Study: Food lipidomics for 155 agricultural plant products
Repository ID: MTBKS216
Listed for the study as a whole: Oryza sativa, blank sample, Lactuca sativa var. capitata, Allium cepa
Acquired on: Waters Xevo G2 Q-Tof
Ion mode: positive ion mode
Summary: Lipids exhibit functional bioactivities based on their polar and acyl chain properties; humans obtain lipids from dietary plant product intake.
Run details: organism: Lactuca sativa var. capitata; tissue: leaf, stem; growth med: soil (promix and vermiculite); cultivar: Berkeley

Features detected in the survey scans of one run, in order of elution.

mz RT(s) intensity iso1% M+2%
217.104 89 3.4e2 - -
623.227 89 3.3e2 - -
221.152 90 5.6e2 - -
560.388 90 3.6e2 - -
221.156 91 7.1e2 - -
516.322 91 4.0e2 - -
408.263 91 3.0e2 - -
423.304 92 4.6e2 - -
197.002 93 4.4e2 - -
575.392 93 3.0e2 - -
262.226 93 6.9e2 - -
996.310 93 5.5e2 - -
995.555 93 4.4e2 161 -
554.277 93 3.8e2 - -
1052.628 94 7.1e2 - -
534.360 94 6.0e2 - -
995.809 94 1.0e3 - -
600.407 94 5.1e2 - -
618.432 94 3.5e2 - -
574.386 95 1.0e3 - -
170.131 95 3.9e2 - -
603.389 95 3.9e2 - -
995.304 95 3.3e2 - -
1051.617 96 1.2e3 - -
243.212 96 7.8e2 - -
573.372 96 5.4e2 - -
181.086 96 3.6e2 - -
553.278 96 1.5e3 - -
522.339 96 4.9e2 - -
207.161 97 3.0e2 - -
478.290 98 9.5e2 - -
301.213 98 4.8e2 - -
284.331 98 5.9e2 - -
585.420 98 3.8e2 - -
342.305 99 5.5e2 - -
403.232 99 5.1e2 - -
147.933 99 9.3e2 - -
734.444 100 3.9e2 - -
342.294 100 5.9e2 - -
171.152 100 3.6e2 - -
600.413 100 5.8e2 - -
522.336 100 3.0e2 - -
190.958 100 1.0e3 - -
170.127 101 4.5e2 - -
329.206 101 4.1e2 - -
181.119 101 3.1e2 - -
304.304 101 5.2e2 - -
182.986 102 3.2e2 - -
304.297 102 5.7e2 - -
302.308 102 4.7e2 - -
674.442 102 4.0e2 - -
616.410 103 6.2e2 - -
155.976 103 4.2e2 - -
190.955 103 5.3e2 - -
171.147 103 3.9e2 - -
619.433 103 1.1e3 23 -
302.307 103 3.5e2 - -
149.932 103 7.2e2 - -
272.258 103 6.6e2 - -
391.261 103 5.6e2 - -
951.796 103 4.8e2 - -
617.410 103 4.4e2 - -
600.405 103 4.4e2 - -
615.399 104 8.7e2 - -
633.405 104 6.3e2 - -
601.443 104 4.8e2 - -
408.270 104 4.5e2 - -
221.148 104 3.0e2 - -
615.383 104 5.4e2 - -
988.811 104 4.2e2 - -
989.292 104 4.0e2 - -
478.290 104 1.3e3 - -
199.170 104 4.6e2 - -
989.053 104 4.9e2 - -
602.400 104 4.8e2 - -
600.426 104 4.5e2 - -
597.383 104 3.5e2 - -
538.350 105 5.4e2 - -
149.024 105 4.1e2 - -
147.933 105 7.6e2 - -
409.176 105 7.5e2 - -
197.002 105 4.4e2 - -
892.523 105 4.4e2 - -
887.524 105 4.0e2 - -
146.981 105 3.9e2 - -
909.480 105 3.1e2 - -
423.268 105 2.9e2 - -
616.401 105 5.9e2 - -
853.438 105 4.8e2 - -
583.342 105 4.5e2 - -
585.423 105 3.9e2 - -
446.236 105 3.5e2 - -
870.501 105 3.0e2 - -
273.207 106 9.2e2 - -
144.982 106 4.7e2 - -
658.366 106 3.5e2 - -
634.412 106 3.5e2 - -
621.289 106 3.1e2 - -
506.338 106 4.8e2 - -
989.308 106 3.7e2 - -
